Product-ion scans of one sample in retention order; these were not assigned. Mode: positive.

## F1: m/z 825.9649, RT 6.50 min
M/Z	rel_int
245.8939	140
256.9523	154
261.9037	182
339.8923	119
387.1819	122
579.9413	133
584.8419	117
693.9406	152
769.9803	136
825.9644	999

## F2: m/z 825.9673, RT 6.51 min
M/Z	rel_int
244.8958	194
245.8810	142
246.9154	214
263.8930	332
268.8686	142
325.1902	166
358.8760	173
472.9168	145
662.2704	152
825.9565	999

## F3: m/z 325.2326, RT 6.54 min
M/Z	rel_int
81.0678	158
95.0831	149
111.0459	114
165.1628	149
198.0723	220
227.0564	114
264.1537	155
286.2729	100
323.1591	123
325.2290	999

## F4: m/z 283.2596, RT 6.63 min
M/Z	rel_int
196.8634	154
242.2470	999
243.1890	144
243.2494	325
248.2477	113
265.2490	222
266.2639	116

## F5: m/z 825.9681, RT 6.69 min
M/Z	rel_int
196.8629	136
245.8919	91
247.8832	88
250.9158	107
337.9006	86
370.9795	88
511.0191	91
579.9316	86
764.0668	116
825.9685	999

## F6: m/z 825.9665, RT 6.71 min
M/Z	rel_int
228.8786	224
254.9245	154
263.9096	259
368.9939	189
470.9034	177
507.2585	150
512.2769	181
693.9445	251
809.1125	197
825.9736	999

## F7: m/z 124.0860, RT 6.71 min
M/Z	rel_int
81.2453	94
124.0841	999

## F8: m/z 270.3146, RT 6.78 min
M/Z	rel_int
228.0652	113
270.3159	999

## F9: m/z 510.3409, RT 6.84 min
M/Z	rel_int
164.1237	76
198.9270	69
202.0506	67
234.0986	88
244.0772	110
311.2553	91
311.2924	999
312.2921	257
327.1967	76
510.3419	719

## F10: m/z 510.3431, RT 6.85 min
M/Z	rel_int
80.9473	28
164.1110	26
180.8915	23
244.0828	106
311.2899	916
312.2964	232
313.3134	22
430.3922	30
432.3983	23
510.3449	999

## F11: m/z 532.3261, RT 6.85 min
M/Z	rel_int
102.0908	224
222.0446	59
311.2512	75
311.2893	779
312.3060	166
313.3003	99
410.3529	62
446.2532	67
530.3403	107
532.3212	999

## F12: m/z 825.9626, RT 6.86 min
M/Z	rel_int
260.2038	166
419.9405	194
454.1576	142
532.4440	139
543.9652	132
581.9299	278
583.9434	153
696.9874	149
790.1211	139
825.9507	999

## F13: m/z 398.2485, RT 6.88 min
M/Z	rel_int
101.0646	84
216.9173	94
297.2828	99
299.1678	62
311.3047	99
340.2875	124
352.3014	99
398.2446	999

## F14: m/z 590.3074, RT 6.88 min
M/Z	rel_int
244.0973	154
311.2997	999
312.3056	259
313.2940	211
371.0862	186
409.3087	160
510.3356	336
531.2446	259
532.3116	310
590.2996	567

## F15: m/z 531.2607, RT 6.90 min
M/Z	rel_int
102.0905	86
311.2870	110
320.1086	91
375.1630	137
376.1738	64
397.3049	62
432.2366	62
446.9436	65
487.3055	72
531.2610	999

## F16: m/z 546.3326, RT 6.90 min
M/Z	rel_int
263.0425	358
319.1162	210
320.1142	97
375.1708	510
376.1692	230
431.2298	446
432.2285	109
487.2962	999
488.2931	367
490.3098	137

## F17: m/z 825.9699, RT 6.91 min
M/Z	rel_int
236.9644	153
263.9045	282
313.9067	150
353.0311	153
451.9102	156
504.8576	150
531.2570	248
581.9427	129
681.1063	170
825.9583	999

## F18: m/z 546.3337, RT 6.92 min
M/Z	rel_int
263.0439	676
264.0432	421
279.0670	122
375.1730	297
376.1663	143
431.2276	270
448.1125	127
487.2976	999
488.2715	109
505.2555	135

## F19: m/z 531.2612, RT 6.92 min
M/Z	rel_int
311.2928	105
355.3852	44
375.1636	50
433.2542	78
470.2546	103
487.2907	164
488.3091	65
506.3086	61
515.2234	59
531.2612	999

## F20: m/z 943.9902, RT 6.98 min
M/Z	rel_int
275.2002	300
283.2375	158
380.1033	154
469.0329	238
492.0787	211
527.2568	215
545.0572	230
587.2515	135
686.0838	119
943.9971	999

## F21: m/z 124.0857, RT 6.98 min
M/Z	rel_int
124.0619	129
124.0840	999
124.1495	23

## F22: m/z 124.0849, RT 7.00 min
M/Z	rel_int
123.0919	254
124.0863	999

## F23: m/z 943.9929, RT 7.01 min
M/Z	rel_int
165.0674	976
311.9167	886
422.9213	568
445.8383	818
509.2663	795
557.3762	681
647.9486	886
677.0401	863
754.4700	795
803.5867	999

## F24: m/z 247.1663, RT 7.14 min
M/Z	rel_int
83.0230	110
124.0863	999
200.9890	130
231.2109	156

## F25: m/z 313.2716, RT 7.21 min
M/Z	rel_int
110.1008	116
121.0955	32
210.1539	81
255.1396	102
257.2470	73
258.2485	136
273.1375	86
313.2714	999

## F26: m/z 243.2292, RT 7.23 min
M/Z	rel_int
85.0995	91
103.0729	147
139.1130	86
167.1338	50
177.1602	107
205.1866	140
241.2202	72
243.2269	999

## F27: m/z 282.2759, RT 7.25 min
M/Z	rel_int
121.0976	184
128.1026	140
151.1533	267
198.1834	148
212.1927	155
243.2315	264
261.2323	171
265.2534	305
266.2407	127
282.2725	999

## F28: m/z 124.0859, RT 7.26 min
M/Z	rel_int
115.9547	110
124.0857	999

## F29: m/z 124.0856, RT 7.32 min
M/Z	rel_int
123.0789	152
123.1123	215
124.0362	150
124.0874	999

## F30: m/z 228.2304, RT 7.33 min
M/Z	rel_int
124.0760	999

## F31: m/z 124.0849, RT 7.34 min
M/Z	rel_int
116.9755	65
124.0841	999

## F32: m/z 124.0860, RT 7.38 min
M/Z	rel_int
84.9561	50
113.9465	171
115.8613	109
124.0839	999

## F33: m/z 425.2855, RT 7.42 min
M/Z	rel_int
291.4662	32
425.2866	999

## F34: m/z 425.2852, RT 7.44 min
M/Z	rel_int
291.0215	67
364.1702	16
367.2864	53
369.2564	50
376.9641	55
425.2902	999

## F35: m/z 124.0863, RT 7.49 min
M/Z	rel_int
98.9402	80
124.0847	999

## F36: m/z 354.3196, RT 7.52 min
M/Z	rel_int
90.0544	192
99.0654	217
127.0902	181
129.1068	199
131.0859	166
263.2353	235
331.2551	185
331.2938	999
332.3125	279
352.2499	181

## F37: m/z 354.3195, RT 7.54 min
M/Z	rel_int
89.0424	198
90.0572	198
117.0696	184
216.9218	219
226.0520	169
282.0955	198
313.2910	184
331.3028	999
332.2946	554
354.3218	353

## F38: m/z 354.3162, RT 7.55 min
M/Z	rel_int
89.0431	242
230.1396	178
245.2395	151
255.9349	104
313.2686	168
313.2918	289
331.3004	999
332.3029	326
333.3340	168
354.3185	599

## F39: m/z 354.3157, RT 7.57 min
M/Z	rel_int
230.1399	201
285.0263	147
287.1581	90
313.2948	140
331.2970	999
332.2854	99
333.3043	111
350.2281	118
351.1784	77
354.3207	628

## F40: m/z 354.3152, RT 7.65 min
M/Z	rel_int
135.0861	157
222.1170	215
230.1397	147
254.1325	144
258.8215	202
265.1366	219
295.2796	166
310.2393	137
331.2993	999
354.3178	578

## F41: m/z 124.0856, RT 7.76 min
M/Z	rel_int
84.0311	66
124.0846	999

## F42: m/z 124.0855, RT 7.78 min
M/Z	rel_int
123.0792	103
123.9632	50
124.0861	999

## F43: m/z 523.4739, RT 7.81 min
M/Z	rel_int
137.1189	123
137.1382	159
165.1640	106
175.1274	94
307.2592	121
381.3013	101
441.0839	104
521.2239	135
521.4780	145
523.4725	999

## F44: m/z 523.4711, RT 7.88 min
M/Z	rel_int
87.0286	163
95.0833	230
109.0710	89
240.2692	166
326.9531	234
381.2903	322
412.9104	230
430.2481	170
521.3396	159
523.4736	999

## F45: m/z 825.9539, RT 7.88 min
M/Z	rel_int
198.9771	606
232.8299	557
242.9188	950
254.9880	655
377.9189	704
475.2285	688
542.7122	852
693.9118	606
823.0051	590
823.5378	999

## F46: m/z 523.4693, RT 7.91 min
M/Z	rel_int
109.1039	195
111.1143	168
158.9580	229
221.0753	205
355.0823	165
385.2682	101
457.8350	121
476.8738	131
481.2447	269
523.4716	999

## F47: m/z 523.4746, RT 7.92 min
M/Z	rel_int
145.0787	245
157.1241	121
216.1605	131
247.1284	114
274.1424	171
330.9029	121
523.4698	999

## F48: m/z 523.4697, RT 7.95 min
M/Z	rel_int
95.0774	156
165.9249	227
192.9635	103
253.2140	78
367.2959	110
463.1263	177
500.9286	195
509.4286	74
523.4716	999

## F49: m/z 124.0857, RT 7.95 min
M/Z	rel_int
123.0988	112
123.9574	34
124.0348	42
124.0636	55
124.0856	999

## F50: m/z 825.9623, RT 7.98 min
M/Z	rel_int
245.8716	216
245.8964	191
246.8879	265
262.9356	191
263.8917	207
337.8942	307
469.9064	274
550.4518	203
715.4196	187
825.9577	999

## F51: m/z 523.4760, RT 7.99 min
M/Z	rel_int
95.0849	210
109.0993	258
113.1336	214
117.0888	183
240.9801	183
323.2555	176
453.1926	231
463.4364	227
465.1980	207
523.4693	999

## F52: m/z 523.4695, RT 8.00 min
M/Z	rel_int
111.1042	97
124.0855	77
223.0744	101
363.8032	111
382.9858	109
521.4129	32
523.4709	999

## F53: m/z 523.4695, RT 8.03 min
M/Z	rel_int
95.0831	178
97.0975	158
264.8764	125
269.1470	153
318.2256	125
347.2699	108
381.2961	94
421.0717	166
439.1816	164
523.4711	999

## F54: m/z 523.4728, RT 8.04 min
M/Z	rel_int
80.9486	91
151.1445	95
166.0042	166
181.0731	76
224.0668	93
238.1228	164
291.2065	108
382.2990	108
383.7912	93
523.4718	999

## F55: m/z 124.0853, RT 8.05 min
M/Z	rel_int
123.0906	34
124.0330	51
124.0841	999
124.3861	13

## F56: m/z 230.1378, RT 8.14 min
M/Z	rel_int
184.8882	999

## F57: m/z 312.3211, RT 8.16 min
M/Z	rel_int
229.0378	97
252.9826	50
256.2397	45
270.2738	200
271.2545	59
271.2813	75
312.3199	999

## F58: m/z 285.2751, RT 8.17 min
M/Z	rel_int
97.0990	126
99.0482	170
103.0740	123
111.0469	102
139.1096	107
226.1052	135
244.2434	135
261.8954	123
285.2741	999

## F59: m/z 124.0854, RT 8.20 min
M/Z	rel_int
83.0572	45
124.0855	999

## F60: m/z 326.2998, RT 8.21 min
M/Z	rel_int
81.0656	104
97.0996	136
103.0746	126
113.1133	167
256.2460	110
267.2645	185
268.2649	112
285.2766	999
286.2688	205
303.2845	124

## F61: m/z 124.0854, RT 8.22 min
M/Z	rel_int
123.9600	28
124.0356	48
124.0625	125
124.0852	999

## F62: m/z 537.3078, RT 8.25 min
M/Z	rel_int
117.0941	34
184.8906	32
241.0653	37
281.2824	59
282.2769	37
345.7674	21
399.2452	15
475.0759	33
489.9901	18
537.3072	999

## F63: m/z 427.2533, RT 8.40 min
M/Z	rel_int
170.1150	102
182.9955	102
194.9922	159
198.9896	185
213.0022	181
228.9985	296
230.9772	114
247.0109	261
425.3223	135
427.2476	999

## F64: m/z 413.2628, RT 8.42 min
M/Z	rel_int
301.1400	146
310.8363	51
321.2961	130
372.2363	57
393.4050	111
411.0964	178
411.3517	70
413.2641	999

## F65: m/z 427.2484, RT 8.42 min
M/Z	rel_int
109.0981	398
159.9502	469
164.9862	964
178.9984	424
213.0003	999
229.9848	469
247.0078	424
247.0319	433
284.8041	469
370.1831	398

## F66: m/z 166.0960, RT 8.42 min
M/Z	rel_int
107.0606	189
124.0863	269
125.0819	390
132.8401	68
166.0942	999

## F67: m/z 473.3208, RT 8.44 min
M/Z	rel_int
211.1031	98
249.0635	999
305.1219	335
306.1371	72
361.1887	925
362.2024	158
417.2523	455
418.2457	191
419.2401	90
471.3220	152

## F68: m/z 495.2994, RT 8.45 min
M/Z	rel_int
336.7970	31
337.7947	42
341.3613	31
361.1813	28
452.3479	27
459.4172	34
460.9030	34
461.1828	29
493.5459	31
495.2957	999

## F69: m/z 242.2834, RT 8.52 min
M/Z	rel_int
210.8809	109
242.2825	999

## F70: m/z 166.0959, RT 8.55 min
M/Z	rel_int
165.0524	254
165.1149	468
166.0304	41
166.0971	999

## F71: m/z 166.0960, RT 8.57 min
M/Z	rel_int
124.0494	88
124.0850	94
166.0929	999

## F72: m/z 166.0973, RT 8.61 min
M/Z	rel_int
124.0897	253
125.0957	220
148.0829	104
166.0945	999

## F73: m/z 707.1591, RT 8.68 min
M/Z	rel_int
281.0302	144
285.9979	142
301.0614	159
309.1799	211
317.0850	113
372.0966	108
537.4918	406
538.4855	183
705.4552	127
707.1595	999

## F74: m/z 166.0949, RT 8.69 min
M/Z	rel_int
124.0872	67
166.0964	999

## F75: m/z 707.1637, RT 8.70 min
M/Z	rel_int
175.1352	295
203.1206	421
275.0773	358
295.9639	390
297.0580	264
299.2531	415
398.9423	295
537.4108	302
537.4821	999
707.1626	980

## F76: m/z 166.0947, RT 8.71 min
M/Z	rel_int
80.9492	119
124.0831	109
125.0740	136
166.0949	999

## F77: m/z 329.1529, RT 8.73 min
M/Z	rel_int
165.1090	225
166.0831	202
174.9880	293
196.1049	147
270.2794	206
284.8166	215
329.1575	999

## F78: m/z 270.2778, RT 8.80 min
M/Z	rel_int
229.1320	61
270.2791	999

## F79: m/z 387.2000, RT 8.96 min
M/Z	rel_int
80.9455	229
152.0641	195
171.0239	135
203.0715	172
208.0415	209
242.8465	225
341.1896	151
344.2173	498
345.2232	198
387.1974	999

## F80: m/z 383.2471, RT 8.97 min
M/Z	rel_int
97.0619	264
151.0104	273
157.0740	246
177.0543	251
228.0911	242
248.0989	246
315.2155	334
317.2089	405
342.2228	999
344.2298	207

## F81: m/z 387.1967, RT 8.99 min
M/Z	rel_int
190.9497	184
285.1514	232
290.0123	148
307.6935	77
328.0602	155
341.1942	142
385.1771	164
385.2534	287
385.2912	126
387.1941	999

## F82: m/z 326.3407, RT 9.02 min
M/Z	rel_int
122.0177	70
158.9608	49
165.0567	67
254.1456	25
263.8895	129
269.1800	17
282.8204	74
301.8735	42
324.1396	41
326.3385	999

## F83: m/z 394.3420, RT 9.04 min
M/Z	rel_int
191.0236	38
194.2017	22
322.2509	116
323.2453	70
377.2964	75
394.3445	999

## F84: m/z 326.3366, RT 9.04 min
M/Z	rel_int
192.8746	249
197.0734	171
263.8834	163
326.3381	999

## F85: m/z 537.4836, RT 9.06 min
M/Z	rel_int
95.0909	133
96.0866	143
97.0946	177
282.2735	253
283.2785	133
300.2579	99
363.1649	154
372.1086	128
491.9824	112
537.4871	999

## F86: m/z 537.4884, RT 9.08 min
M/Z	rel_int
95.0875	144
110.1005	135
202.0505	188
266.0191	129
282.2794	738
283.2830	188
534.4515	147
534.5552	170
535.3276	167
537.4832	999

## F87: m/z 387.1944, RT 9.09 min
M/Z	rel_int
190.8993	807
255.1284	454
341.0549	676
341.1598	373
341.1895	363
385.2477	999
385.2801	353

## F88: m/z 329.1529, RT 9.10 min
M/Z	rel_int
162.9019	213
211.0218	198
229.0922	56
283.1496	168
326.1897	82
327.1799	94
329.1550	999

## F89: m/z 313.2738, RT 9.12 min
M/Z	rel_int
252.2707	785
270.2677	339
271.2796	999

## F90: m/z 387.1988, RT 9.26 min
M/Z	rel_int
226.0326	52
228.1578	116
283.1621	83
316.0796	116
329.1528	72
341.7969	137
385.2503	303
385.2786	157
387.1974	999

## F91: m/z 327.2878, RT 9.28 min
M/Z	rel_int
95.0737	120
95.0892	52
101.0628	60
109.0984	149
179.1682	15
197.0760	52
251.2430	40
271.2718	46
284.9012	46
327.2878	999

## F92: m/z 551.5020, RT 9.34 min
M/Z	rel_int
95.0890	206
125.1275	138
223.0608	56
235.2374	114
282.2989	122
313.2737	127
543.8480	60
549.4304	62
549.4708	90
551.5031	999

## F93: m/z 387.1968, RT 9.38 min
M/Z	rel_int
81.0697	196
97.0161	127
218.0914	75
257.0648	100
271.1317	106
308.1023	121
357.7951	157
385.2508	100
385.2881	87
387.2023	999

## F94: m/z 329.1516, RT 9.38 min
M/Z	rel_int
206.8623	285
295.1902	268
327.2224	330
327.2839	999

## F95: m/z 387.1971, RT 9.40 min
M/Z	rel_int
218.9842	112
239.1266	175
293.3218	188
329.1541	80
329.3107	185
385.2319	147
385.3049	147
387.2026	999

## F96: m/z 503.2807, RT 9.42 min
M/Z	rel_int
85.0995	230
111.0828	227
115.0817	217
332.9707	152
431.3568	166
439.2560	244
458.2740	180
501.3375	149
501.3800	193
503.2859	999

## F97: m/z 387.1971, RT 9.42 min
M/Z	rel_int
169.1259	221
283.1583	97
329.1663	168
341.1984	198
342.1964	187
387.1974	999

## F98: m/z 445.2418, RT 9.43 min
M/Z	rel_int
148.0128	189
208.9085	126
249.1111	57
399.2376	46
445.2391	999

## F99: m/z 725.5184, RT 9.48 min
M/Z	rel_int
300.2552	90
367.1642	56
404.4068	64
483.2896	72
485.3010	79
495.2695	67
551.5050	210
664.4650	142
685.4473	87
725.5121	999

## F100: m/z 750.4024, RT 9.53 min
M/Z	rel_int
471.1550	80
579.5371	72
693.3562	207
694.3582	75
695.3452	90
709.3024	92
709.3788	999
710.3835	499
711.3780	430
712.3860	144

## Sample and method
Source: Staphylococcus aureus
MS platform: maXis
Study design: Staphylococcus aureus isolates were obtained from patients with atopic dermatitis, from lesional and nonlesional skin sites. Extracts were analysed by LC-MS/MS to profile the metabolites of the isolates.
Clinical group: atopic dermatitis
Material: bacterial isolate extract
Extract: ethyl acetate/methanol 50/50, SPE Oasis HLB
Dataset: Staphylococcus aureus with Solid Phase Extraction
